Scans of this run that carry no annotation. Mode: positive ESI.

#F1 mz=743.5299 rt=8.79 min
743.5302 100
330.2063 2
244.0523 2
195.0966 2
307.1930 2
347.2150 2
347.0616 2
404.3573 2
325.2057 2
621.2382 2
381.2914 2
262.2382 1
324.2664 1

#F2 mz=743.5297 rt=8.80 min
743.5306 100
441.2997 4
109.1013 2
140.0658 2
167.0683 2
227.1974 2
95.0693 2
227.1572 1
135.0786 1
147.1185 1
299.0683 1
635.4442 1
262.2492 1
342.7805 1

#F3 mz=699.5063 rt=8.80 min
699.5027 100
195.1683 3
133.0867 3
150.1267 3
393.2054 3
208.1071 3
237.2233 3
303.0334 3
216.0927 2
186.9667 2
280.9702 2
277.2020 2
482.3855 2
450.7312 2

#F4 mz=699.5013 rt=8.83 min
699.5037 100
355.0555 3
189.1715 2
284.8195 2
299.0617 2
241.0662 2
696.4321 2
137.1286 2
183.1165 2
145.9633 1
379.8979 1
397.2284 1
195.0974 1
204.0645 1

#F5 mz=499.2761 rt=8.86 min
497.3947 100
499.2718 23

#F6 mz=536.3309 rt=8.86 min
365.1659 100
253.0410 97
309.1035 93
366.1687 28
310.1085 18
254.0444 12
282.2791 11
421.2311 11
327.1180 7
147.1143 6
271.0503 5
383.1791 4
177.0073 3

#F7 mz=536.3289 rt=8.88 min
253.0426 100
309.1032 92
365.1649 61
282.2767 36
281.2985 17
366.1625 15
254.0457 15
310.1058 11
177.0106 9
177.1646 8
167.1118 7
327.1190 6
499.2645 5
283.2874 5

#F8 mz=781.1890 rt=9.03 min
781.1877 100
355.0699 19
299.0594 18
357.0661 15
361.0244 12
356.0679 11
223.0652 10
359.0309 10
300.0600 9
301.0573 8
360.0244 7
225.0444 7
184.0710 6
430.0822 6

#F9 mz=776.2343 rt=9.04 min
355.0686 100
299.0602 52
223.0613 38
359.0319 37
285.0086 36
356.0710 30
429.0885 27
357.0647 25
360.0254 22
371.1020 22
774.5850 19
224.0643 17
300.0581 17
303.0187 17

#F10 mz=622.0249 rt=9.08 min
622.0270 100
540.0040 20
477.9875 9
558.0159 6
475.9910 5
455.9867 5
393.9684 4
413.9757 4
415.9710 3
331.9515 3
541.0056 2
353.9571 2
289.9390 2
457.9807 2

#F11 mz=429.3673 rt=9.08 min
165.0897 100
177.0902 23
191.1054 17
205.1235 14
149.0962 13
166.0949 11
163.1113 11
203.1052 9
189.1279 8
179.1043 8
219.1399 7
175.1088 7
429.3658 6
233.1513 6

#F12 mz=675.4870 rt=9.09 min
675.4884 100
435.2772 16
588.4576 15
657.4782 12
265.0630 6
371.7975 6
354.8269 5
129.0349 5
183.0724 5
283.1732 5
292.1940 4
275.1591 4
589.4656 4
175.0353 4

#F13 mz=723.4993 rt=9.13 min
723.5021 100
469.2792 28
495.2787 12
470.2684 11
190.9034 10
246.1615 6
181.9437 6
284.8067 6
156.0926 5
204.0589 5
432.2912 5
285.2392 5
284.1740 5
250.1689 5

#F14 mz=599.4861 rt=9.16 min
599.4858 100
265.1007 6
189.0256 5
412.3657 5
197.0844 4
123.1014 4
411.3584 4
432.0640 4
202.1733 4
217.2002 4
145.9088 4
165.1005 4
330.9830 4
401.1364 4

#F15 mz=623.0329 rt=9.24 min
540.0048 100
623.0338 58
477.9882 40
558.0173 38
393.9678 29
455.9857 21
475.9930 19
415.9713 18
413.9755 16
331.9539 14
541.0068 13
289.9410 7
333.9478 7
329.9566 7

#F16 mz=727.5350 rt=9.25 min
727.5330 100
685.4329 8
661.4213 8
367.1849 7
314.1526 7
284.8098 7
107.9580 6
269.1323 6
221.0829 6
385.1635 6
237.0037 6
397.1956 6
558.4767 6
265.0690 6

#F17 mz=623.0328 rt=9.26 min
540.0059 100
623.0319 80
477.9869 37
558.0148 32
393.9700 23
475.9901 22
455.9863 21
413.9748 15
415.9731 14
351.9579 13
331.9503 12
541.0115 10
353.9511 9
457.9858 8

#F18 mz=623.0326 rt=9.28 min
540.0054 100
623.0319 75
477.9884 37
558.0174 33
393.9702 23
475.9952 23
455.9865 19
415.9704 17
413.9757 14
289.9428 11
351.9570 9
331.9523 9
541.0117 9
457.9839 7

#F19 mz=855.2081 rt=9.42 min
855.2079 100
355.0672 29
357.0649 29
299.0649 23
359.0240 21
356.0675 16
223.0596 14
300.0627 13
371.1018 12
361.0294 11
360.0267 11
285.0096 9
224.0639 9
372.0960 7

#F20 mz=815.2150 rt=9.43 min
355.0693 100
299.0619 79
239.0947 77
359.0323 42
225.0446 37
167.0533 32
356.0702 31
285.0060 28
415.0295 21
240.0956 20
373.0779 18
357.0609 17
281.0503 16
344.9705 16

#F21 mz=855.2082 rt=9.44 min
855.2101 100
355.0667 40
356.0673 34
357.0670 31
359.0259 31
299.0576 27
371.0982 17
167.0560 13
225.0406 12
190.9030 12
285.0053 12
431.0852 12
361.0315 11
300.0644 10

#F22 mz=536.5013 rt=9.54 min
262.2510 100
282.2782 41
263.2587 28
280.2595 14
336.8054 9
283.2829 8
281.2665 8
281.2903 8
299.2898 8
363.7911 6
408.7784 6
381.8053 6
109.0891 5
303.8264 5

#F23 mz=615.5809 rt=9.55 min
615.5764 100
613.5004 11
246.1388 6
203.0278 6
558.4875 6
311.3128 6
537.2284 6
371.2137 6
199.1239 6
159.1161 5
283.1175 5
309.1048 5
279.1639 5
358.9984 5

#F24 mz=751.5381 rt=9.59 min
751.5284 100
497.3119 19
495.2897 16
313.2706 7
498.3026 5
135.1195 5
499.3195 4
211.0920 4
336.8102 4
305.1465 3
184.0843 3
309.1937 3
314.2787 3
157.0605 3

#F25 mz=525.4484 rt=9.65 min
525.4550 100
190.8997 12
270.2464 10
355.1490 10
522.5880 6
230.1144 6
271.0996 6
181.0897 5
292.9746 5
355.0751 5
409.1828 5
192.0764 5
237.0357 4
137.0935 4

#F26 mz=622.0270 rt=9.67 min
622.0307 100
540.0073 13
477.9930 7
558.0202 5
475.9956 4
455.9859 4
393.9689 4
413.9761 4
415.9758 3
331.9506 3
351.9627 2
541.0112 2
353.9636 2
373.9700 1

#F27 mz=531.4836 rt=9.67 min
531.4878 100
111.1181 9
316.8040 7
362.9616 7
264.8976 7
447.2199 7
445.3948 7
445.0463 6
283.1476 6
347.1143 6
252.9156 6
304.9738 6
260.8351 6
261.1428 6

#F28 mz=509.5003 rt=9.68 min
254.2469 100
282.2747 65
283.2761 21
226.2099 18
310.3061 14
253.2616 12
271.2723 11
95.0882 10
255.2463 9
281.2951 8
117.0602 7
205.0115 7
221.1049 7
339.1553 6

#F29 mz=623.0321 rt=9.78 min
540.0061 100
623.0330 71
477.9882 57
558.0159 44
393.9676 35
455.9864 33
475.9973 28
415.9702 17
413.9749 17
541.0079 16
331.9536 14
289.9389 13
291.9408 13
351.9557 13

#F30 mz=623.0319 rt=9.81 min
540.0075 100
623.0320 96
477.9873 64
558.0151 45
475.9976 31
455.9887 27
413.9731 24
541.0045 23
393.9724 22
333.9451 16
331.9601 15
351.9607 13
289.9431 13
395.9673 13

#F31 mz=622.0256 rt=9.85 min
622.0292 100
540.0040 18
477.9881 7
558.0148 6
475.9958 4
393.9700 4
415.9691 3
455.9858 2
289.9430 2
331.9584 2
413.9765 2
291.9319 2
541.0146 2
351.9536 2

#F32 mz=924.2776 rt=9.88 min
355.0663 100
299.0605 54
359.0272 44
357.0652 39
223.0618 34
429.0876 30
371.1014 30
356.0662 28
285.0103 20
430.0822 15
431.0782 13
281.0542 12
355.0308 11
239.0947 11

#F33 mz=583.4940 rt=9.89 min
583.4883 100
123.0417 7
355.1407 6
413.2150 6
558.0000 6
233.0383 6
449.2429 6
221.1021 5
247.0966 5
167.0783 5
338.1984 5
245.9834 5
337.1682 5
496.1872 5

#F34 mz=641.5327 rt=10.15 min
641.5358 100
288.1538 6
250.1536 6
477.2071 5
175.0087 5
132.9799 5
172.0356 4
365.1133 4
158.9630 4
265.0175 4
266.1230 4
301.0747 4
301.2134 4
215.0624 4

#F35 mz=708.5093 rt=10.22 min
495.2616 100
607.3915 78
551.3285 71
663.4529 40
552.3250 37
496.2603 33
608.3953 23
439.2000 22
664.4599 20
665.4600 16
440.2084 13
609.3967 11
495.2213 10
204.9806 9

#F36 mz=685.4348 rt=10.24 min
685.4270 100
519.2505 1
683.5378 1

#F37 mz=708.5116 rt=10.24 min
551.3286 100
495.2649 91
607.3899 78
663.4529 44
496.2669 31
608.3940 28
552.3284 26
439.1991 18
664.4568 18
609.3963 8
553.3387 7
440.2079 4
497.2824 3
665.4571 3

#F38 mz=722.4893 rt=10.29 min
685.4354 100
495.2558 35
607.3867 25
551.3342 17
496.2740 17
439.2141 10
608.3963 8
686.4531 7
552.3489 6
105.0716 6
552.3187 5
160.0231 5
445.3136 5
609.3845 5

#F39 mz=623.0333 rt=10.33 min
540.0051 100
623.0375 59
455.9901 37
393.9697 36
477.9849 34
558.0151 34
475.9936 17
351.9666 16
216.9251 13
541.0076 13
413.9724 13
247.9286 13
415.9760 12
373.9638 10

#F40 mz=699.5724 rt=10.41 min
699.5731 100
559.5065 9
175.0303 6
158.9624 5
560.5260 5
277.0969 5
369.1893 5
374.8091 5
204.9821 5
226.9464 4
261.0695 4
179.0611 4
430.0865 4
129.9862 4

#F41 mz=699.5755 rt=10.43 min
699.5674 100
560.5132 26
559.5149 18
561.5320 15
237.0350 7
123.0411 6
567.0103 6
217.1062 5
156.9851 5
340.1231 5
429.0955 4
637.1645 4
296.1127 4
137.0596 4

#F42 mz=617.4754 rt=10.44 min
559.5173 100
560.5190 36
561.5239 10
615.5780 9
559.4411 6
540.0137 5
539.8615 4
559.3645 4
190.0426 4
333.9673 4
235.0564 4
170.0320 4
317.1119 4
111.0356 4

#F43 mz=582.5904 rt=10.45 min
282.2773 100
299.3037 27
281.2958 20
283.2815 13
300.3070 8
537.5378 7

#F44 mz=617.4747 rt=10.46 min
559.5164 100
560.5220 42
615.5785 18
561.5306 11
176.0658 10
175.0225 7
216.9205 6
559.4153 6
261.0351 6
226.9523 6
437.1845 5
250.0504 5
175.1023 5
310.9332 5

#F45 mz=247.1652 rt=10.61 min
124.0855 100
148.0862 36
165.1124 12
189.1142 5

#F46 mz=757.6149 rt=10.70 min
757.6179 100
216.9213 18
226.9517 10
184.9785 9
257.0737 8
218.9178 8
445.7870 8
488.2338 7
407.1907 7
240.2236 7
178.9724 7
197.0713 7
601.4681 6
214.0398 6

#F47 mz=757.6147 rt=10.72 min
757.6175 100
158.9650 10
559.5233 8
183.0589 7
170.0286 7
302.8068 6
195.0916 5
457.1808 5
465.2782 5
226.9559 5
325.0538 5
247.0900 5
260.9953 5
216.9222 5

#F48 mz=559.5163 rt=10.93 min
559.5148 100
158.9646 17
407.2161 9
226.9525 9
217.0783 9
501.2923 8
174.0130 7
162.0538 7
218.9259 7
142.9840 7
491.2480 7
303.1268 7
210.1604 7
416.3663 6

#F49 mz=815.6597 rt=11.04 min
815.6553 100
132.1035 11
216.9226 8
231.0585 8
641.7230 7
226.9411 7
264.0412 7
211.0301 7
276.9499 7
442.9853 6
345.2296 6
284.8146 6
203.0663 6
281.1298 6

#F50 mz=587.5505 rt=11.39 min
587.5482 100
380.9934 10
321.1494 8
304.8363 8
216.9202 7
205.0738 7
520.2717 7
133.9787 7
330.8406 7
171.1030 6
226.9537 6
283.3024 6
217.0732 6
299.1151 6

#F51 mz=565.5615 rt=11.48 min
310.3098 100
282.2763 62
226.9509 43
158.9648 38
311.3104 24
283.2771 24
327.3263 16
132.9843 10
299.3087 9
281.2920 6
201.8673 5
280.3283 5
300.3057 5
311.1370 5

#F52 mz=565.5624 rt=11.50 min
310.3083 100
282.2770 96
283.2780 23
281.2929 22
226.9514 19
299.3011 16
309.3221 13
311.3075 12
327.3295 12
158.9655 4
300.3029 4

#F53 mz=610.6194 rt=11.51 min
310.3079 100
282.2755 94
327.3292 40
299.3038 40
309.3251 23
281.2953 22
283.2778 17
311.3107 14
565.5656 14
300.3073 12
328.3380 9
566.5862 6
205.0627 5
566.5508 5

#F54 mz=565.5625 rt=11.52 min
282.2772 100
310.3102 87
283.2812 25
311.3141 20
299.3065 14
158.9627 14
327.3339 14
281.2932 14
226.9504 8
309.3302 8
310.2539 4
565.5569 3
328.3328 3

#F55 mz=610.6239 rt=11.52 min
282.2788 100
310.3073 97
299.3007 45
281.2954 42
327.3342 32
283.2788 31
311.3102 21
309.3235 20
565.5699 15
284.2776 8
328.3405 7
158.9610 7
566.5713 7
309.2926 6

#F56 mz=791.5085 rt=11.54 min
587.5463 100
588.5525 43
226.9522 38
158.9623 24
256.9669 7
443.1670 7
391.1014 7
251.1287 7
156.9810 6
431.3482 6
580.8452 6
230.2318 6
286.9883 6
750.0238 6

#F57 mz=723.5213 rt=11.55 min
587.5484 100
588.5549 31
589.5451 12
685.4368 10
587.4810 8
588.4642 6
721.4656 6
145.0314 6
242.9216 5
203.0026 5
319.1903 5
235.0962 5
109.1058 5
158.9662 5

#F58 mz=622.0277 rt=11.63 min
622.0303 100
540.0032 20
558.0117 7
215.0608 6
395.1749 6
216.9200 6
349.9614 5
191.0321 5
477.9903 5
148.9592 5
311.9626 5
331.9565 5
265.9371 4
275.0446 4

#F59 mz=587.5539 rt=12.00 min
587.5469 100
307.1668 7
245.0732 6
191.0649 6
453.2438 6
170.9635 6
315.1899 6
163.0016 6
311.1185 5
231.0509 5
301.1365 5
169.0894 4
175.0153 4
184.9814 4

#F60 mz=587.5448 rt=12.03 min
587.5506 100
158.9646 12
197.0802 12
216.9151 8
99.0450 7
343.1650 7
125.9934 7
353.1711 7
385.1375 6
216.0983 6
182.8983 6
547.3054 6
227.9364 6
257.0733 6

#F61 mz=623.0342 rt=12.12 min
540.0030 100
623.0286 72
477.9825 61
393.9728 41
558.0312 34
455.9930 33
415.9747 29
413.9833 26
247.9333 22
351.9519 20
541.0060 18
333.9416 17
352.9454 16
329.9625 15

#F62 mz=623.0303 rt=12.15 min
623.0267 100
540.0055 96
477.9910 52
558.0104 41
393.9691 35
413.9797 29
475.9802 28
415.9667 23
455.9830 21
331.9570 18
309.9501 17
541.0092 15
478.9839 14
351.9771 11

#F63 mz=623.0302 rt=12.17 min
623.0308 100
540.0038 76
558.0121 48
477.9854 30
393.9674 30
475.9875 29
415.9738 23
413.9772 18
331.9544 16
541.0087 14
287.9435 13
269.9415 12
455.9861 12
289.9364 11

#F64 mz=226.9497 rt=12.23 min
184.2040 100
185.2064 31
104.9476 12
111.1221 11
125.0724 10
107.0811 9
133.0618 8
189.1140 8
148.0927 8
172.0900 7
131.9276 7
185.1106 6
133.9566 6
187.1242 6

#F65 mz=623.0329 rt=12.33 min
540.0057 100
623.0331 83
477.9886 37
558.0156 27
393.9692 27
455.9888 23
475.9940 22
413.9767 17
331.9506 15
415.9721 11
541.0079 10
290.9286 8
351.9587 8
329.9540 7

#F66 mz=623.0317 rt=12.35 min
540.0056 100
623.0330 87
477.9900 39
558.0163 30
475.9918 21
455.9829 20
393.9689 20
413.9737 16
331.9546 13
415.9691 10
541.0049 10
353.9570 7
351.9551 6
311.9483 6

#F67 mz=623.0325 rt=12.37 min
540.0057 100
623.0317 98
477.9897 41
558.0153 34
475.9932 29
393.9704 22
455.9837 22
413.9749 20
415.9726 17
541.0103 12
331.9523 12
351.9567 10
289.9419 9
457.9771 8

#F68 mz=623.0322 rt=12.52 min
540.0056 100
623.0311 83
477.9897 42
558.0179 33
455.9867 23
475.9918 22
393.9694 21
413.9749 17
541.0084 15
415.9708 14
331.9518 14
351.9573 10
289.9428 8
457.9818 7

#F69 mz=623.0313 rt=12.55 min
540.0047 100
623.0308 95
477.9885 37
558.0168 34
393.9690 23
455.9876 22
475.9933 19
413.9759 16
415.9744 15
541.0075 14
331.9525 13
351.9598 11
289.9432 7
457.9814 6

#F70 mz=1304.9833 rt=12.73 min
701.9635 100
703.9595 43
1304.9733 15
702.9649 12
683.9580 9
711.9620 8
622.0355 7
704.9595 6
724.9754 5
685.9407 5
713.9623 5

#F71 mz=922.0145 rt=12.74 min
922.0144 100
622.0267 19
254.8902 7
264.8719 5
916.4147 5
230.8949 4
764.2007 4
884.6599 4
899.4069 4
410.2207 4
916.2101 4
210.9180 4
302.1456 4
678.9968 4

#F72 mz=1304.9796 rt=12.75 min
701.9620 100
703.9605 61
683.9573 17
1304.9667 14
702.9636 14
711.9608 10
685.9433 7
724.9688 6
704.9594 6
622.0419 4
712.9720 3
681.9425 3
324.8931 3

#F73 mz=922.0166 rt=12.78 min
922.0074 100
622.0331 14
789.9863 8
301.1345 7
677.9814 6
721.9385 5
886.9247 5
786.4296 5
739.9736 5
220.0026 5
280.8839 4
266.9183 4
896.9746 4
286.8746 4

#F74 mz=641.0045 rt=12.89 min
602.0253 100
603.0208 23
622.0405 10
623.0355 9
582.0059 7
320.9873 7
601.8743 6
474.7589 6
375.4563 6

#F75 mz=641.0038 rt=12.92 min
602.0226 100
603.0479 19
485.6917 17
622.0277 15
467.3460 13
581.9965 11
479.9858 10
468.7377 10
601.9629 9
522.2952 9
555.6536 9
582.0493 8

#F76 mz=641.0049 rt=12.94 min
602.0197 100
601.9714 40
603.0142 25
622.0201 21
641.0057 21
455.9836 15
257.1501 14
601.9233 14
540.0175 13
623.0292 12
474.7093 12
522.6923 12
412.8914 11
533.7690 11

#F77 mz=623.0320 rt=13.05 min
540.0051 100
623.0321 94
477.9880 40
558.0178 32
475.9924 24
393.9703 22
455.9867 17
415.9705 16
413.9760 14
331.9521 12
541.0092 11
351.9581 9
289.9417 6
457.9826 6

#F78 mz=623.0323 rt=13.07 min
540.0054 100
623.0319 87
477.9893 40
558.0170 35
475.9934 23
455.9876 23
393.9702 23
413.9759 14
415.9731 14
331.9528 13
541.0076 12
351.9599 10
457.9842 8
289.9435 7

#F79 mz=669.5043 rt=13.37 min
622.0322 100
623.0397 20
602.0160 16
640.9904 6
540.0074 5
621.9166 5
320.9837 5
476.0013 5
639.9658 4
520.9933 4
435.9933 4
455.9877 3
519.0131 3
539.9693 3

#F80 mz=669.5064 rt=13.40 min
622.0309 100
623.0366 21
602.0196 19
540.0112 9
541.0101 5
603.0146 4
624.0473 4
478.0028 4
301.9164 4
638.9921 4
582.0142 3
519.9885 3
477.8576 3
540.9563 3

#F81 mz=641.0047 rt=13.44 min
602.0247 100
603.0140 14
641.0108 12
518.0008 11
582.0259 10
622.0246 10
540.0067 10
415.9995 8
637.9540 7
538.0217 6
542.0176 6
318.9977 6
320.9857 5
603.0699 5

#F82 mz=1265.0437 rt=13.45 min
644.0153 100
645.0126 13
622.0370 11
609.9699 5
831.1182 5
1012.8146 5
898.0129 4
313.1968 4
843.6036 4

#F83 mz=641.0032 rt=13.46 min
602.0244 100
603.0313 13
582.0232 9
517.9930 9
457.9802 8
541.0117 8
455.9816 7
617.9668 7
352.9886 7
622.0440 7
477.9915 6
351.9615 6
373.8290 6

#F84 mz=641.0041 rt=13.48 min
602.0220 100
641.0023 23
538.0308 16
582.0278 14
637.9417 14
603.0148 12
455.9865 10
540.0120 10
125.9828 10
519.9954 9
345.0589 8
601.9363 8
147.0018 8
517.9856 7

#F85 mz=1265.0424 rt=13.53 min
644.0104 100
645.0191 31
622.0328 12
623.0502 8
644.9067 7
586.0312 5

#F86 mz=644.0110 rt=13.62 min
602.0231 100
644.0152 79
582.0205 19
603.0265 17
537.9999 13
518.0047 11
393.9531 7
252.9339 6
371.9767 6
132.9894 6
99.0371 5
130.9988 5
248.9815 5
395.9665 5

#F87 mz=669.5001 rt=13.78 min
622.0287 100
623.0369 17
540.0068 16
602.0245 13
582.0069 7
477.9964 5
147.9676 5
299.0542 4
541.0057 4
288.9354 4
289.9457 4
404.8866 4
603.0006 4
336.9741 4

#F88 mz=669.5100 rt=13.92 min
622.0294 100
540.0035 19
621.9716 15
602.0236 14
623.0418 13
475.9919 7
373.9633 5
542.0139 5
415.9740 5
455.9893 4
473.9861 4
309.9474 4
639.9783 4
603.0120 4

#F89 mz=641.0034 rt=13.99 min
602.0203 100
603.0363 18
540.0057 10
582.0168 8
604.0347 7
630.9970 7
637.9657 7
478.9539 6
182.9650 6
602.9628 5
561.9951 5
521.9852 5
455.9908 5
266.9292 4

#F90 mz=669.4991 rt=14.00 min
622.0249 100
602.0191 16
539.9922 15
623.0397 14
99.9961 8
354.9286 8
372.3934 8
637.9919 7
558.0262 7
468.4558 6
351.0140 6
170.9694 6
537.9982 6
641.0120 6

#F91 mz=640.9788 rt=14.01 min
602.0025 100
602.9985 14
539.9859 10
640.9695 9
537.9738 8
601.9050 7
581.9883 6
637.9338 5
603.9835 5
371.7664 5
190.9996 4
269.9137 4
176.0635 4
517.9778 4

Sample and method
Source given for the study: Coral
Acquired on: Q Exactive
Study: Coral Organelles
MassIVE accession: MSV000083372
